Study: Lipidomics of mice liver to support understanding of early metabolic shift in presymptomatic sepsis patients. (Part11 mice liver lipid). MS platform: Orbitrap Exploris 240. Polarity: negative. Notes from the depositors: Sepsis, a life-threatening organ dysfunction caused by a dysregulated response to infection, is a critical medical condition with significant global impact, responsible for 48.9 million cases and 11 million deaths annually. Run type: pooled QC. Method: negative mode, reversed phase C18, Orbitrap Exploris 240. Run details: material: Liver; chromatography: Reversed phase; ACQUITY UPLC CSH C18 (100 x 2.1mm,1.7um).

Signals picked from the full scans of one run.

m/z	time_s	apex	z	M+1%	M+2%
597.484	450	3.6e6	1	39	11
856.510	450	1.0e6	1	48	17
832.511	450	9.3e5	1	45	14
789.144	450	9.0e5	1	71	62
894.481	450	7.8e5	1	43	14
918.482	450	6.4e5	1	49	20
869.165	450	6.0e5	1	78	102
810.528	451	1.6e7	1	49	15
788.523	451	1.5e7	1	52	15
743.139	451	1.5e7	1	71	57
570.466	451	6.0e6	1	36	34
833.188	451	1.2e6	1	82	69
727.107	451	6.5e5	1	65	52
593.472	451	6.3e5	1	44	-
580.494	451	1.5e7	1	42	8
648.482	451	7.2e6	1	43	9
861.550	451	2.1e6	1	51	18
202.079	451	1.4e6	-	-	-
817.156	451	1.1e6	1	81	71
803.196	453	9.6e5	1	68	57
834.565	456	8.4e5	1	51	-
802.560	457	5.5e7	1	48	13
793.535	457	5.2e5	-	-	-
667.141	457	7.0e6	1	64	48
870.547	457	3.7e6	1	51	16
932.517	457	1.8e6	1	51	17
713.147	457	8.6e5	1	64	53
595.101	458	2.8e6	1	60	38
493.242	459	1.3e6	1	25	7
792.531	459	1.1e6	-	-	-
836.583	459	7.9e5	-	-	-
854.522	459	6.2e5	1	41	-
938.534	459	7.8e5	1	50	16
1000.505	459	7.5e5	1	55	-
873.156	461	5.5e5	1	78	62
346.018	463	5.4e5	-	-	-
304.914	463	5.3e5	-	-	-
210.950	464	1.9e6	-	-	-
256.955	464	1.6e6	-	-	-
299.002	464	8.1e5	-	-	-
